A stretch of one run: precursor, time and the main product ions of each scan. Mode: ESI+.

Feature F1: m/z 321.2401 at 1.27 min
162.973 100
240.984 38
321.239 16
164.965 13
180.986 13
232.960 10
147.953 9
211.094 8
242.990 8
182.988 8
241.992 7
165.946 7
241.930 7
319.212 5

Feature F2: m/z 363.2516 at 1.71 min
363.251 100
361.233 21
288.918 14
320.845 11
301.107 10
310.912 10
310.962 10
96.931 9
284.937 9
361.180 9
214.990 9
341.985 9
309.118 9
273.121 8
285.022 8
285.979 8
315.082 8
141.089 8
361.114 8
327.248 8
330.105 8
283.980 8

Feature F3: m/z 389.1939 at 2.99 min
389.193 100
387.178 50
369.158 6
205.086 5
371.178 5
195.097 5
183.076 4
313.118 4
372.179 4
387.252 4
329.171 4
161.062 4
243.055 4
371.925 3
374.205 3
123.082 3
241.123 3
292.869 3
220.128 3
168.116 3
202.058 3
173.061 3

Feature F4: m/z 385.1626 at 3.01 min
385.161 100
383.140 47
154.990 28
229.088 26
251.125 26
347.180 26
255.114 25
369.171 25
209.029 24
279.160 24
293.132 24
113.059 23
165.094 22
365.202 22
130.956 22
177.048 22
321.162 22
348.110 22
277.175 21
145.060 21
193.126 21
230.146 21

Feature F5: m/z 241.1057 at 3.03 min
241.105 100
162.972 33
180.987 17
193.068 9
195.065 8
134.977 8
157.014 7
163.006 7
164.087 7
165.089 7
173.137 7
211.080 7
147.079 7
229.097 7
221.117 7
105.071 7
135.044 7
181.150 7
140.959 6
147.118 6
172.995 6
173.046 6

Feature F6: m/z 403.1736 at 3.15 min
403.170 100
357.131 27
359.148 23
341.167 17
385.158 14
191.067 13
329.132 13
342.173 13
301.142 12
371.183 12
289.109 12
389.203 12
287.124 11
259.087 11
205.085 11
369.175 11
373.189 10
386.114 10
193.078 10
285.167 10
358.132 10
161.093 9

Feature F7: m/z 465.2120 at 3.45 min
463.193 100
465.211 91
431.203 32
463.261 24
333.131 21
419.161 19
233.117 14
291.117 13
331.151 12
261.108 11
167.066 11
193.079 10
223.094 10
317.140 9
461.210 9
462.233 9
417.157 9
277.102 9
389.160 8
432.203 8
231.099 8
362.168 8

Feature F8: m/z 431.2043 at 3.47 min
431.201 100
299.124 12
307.102 12
355.187 12
387.182 11
429.231 11
385.161 11
211.022 11
429.186 11
289.116 11
143.067 10
349.221 10
269.028 10
357.201 10
296.107 10
136.049 10
227.110 10
247.125 10
163.988 9
207.034 9
233.113 9
366.662 9

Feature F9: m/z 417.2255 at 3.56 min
417.225 100
415.209 52
339.192 41
321.174 9
399.213 8
330.185 8
340.191 7
263.122 7
374.167 7
131.081 7
190.095 6
373.165 6
371.217 6
355.167 6
314.188 6
251.108 6
301.226 5
181.098 5
229.129 5
232.095 5
327.161 5
403.111 5

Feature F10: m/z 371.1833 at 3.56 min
371.183 100
335.199 10
315.205 8
106.077 8
245.127 7
283.129 7
187.162 7
237.058 7
247.175 7
169.060 7
286.151 7
327.150 7
345.180 7
311.204 7
313.089 7
269.032 6
109.099 6
179.066 6
291.214 6
285.142 6
291.166 6
295.088 6

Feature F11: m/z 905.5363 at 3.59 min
905.533 100
903.517 44
481.203 13
902.391 13
902.485 13
449.215 13
497.199 13
375.207 11
901.508 11
217.158 11
465.199 11
902.459 11
502.189 11
419.233 11
433.223 10
817.117 10
473.062 9
545.237 9
451.196 9
902.349 9
307.127 9
285.209 9

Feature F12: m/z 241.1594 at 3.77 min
162.972 100
180.983 34
183.086 16
203.107 13
169.102 12
174.036 12
195.118 12
122.100 11
165.091 11
172.091 10
241.158 10
233.118 10
178.056 8
199.052 8
151.007 8
211.100 8
156.112 8
204.058 8
201.004 8
114.946 8
169.063 8
195.088 8

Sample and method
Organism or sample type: Cyanobacteria
Acquired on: maXis
Preparation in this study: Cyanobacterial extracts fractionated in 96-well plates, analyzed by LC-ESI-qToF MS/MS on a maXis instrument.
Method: LC-ESI-qToF MS/MS, maXis
Data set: Cyanobacteria
Accession: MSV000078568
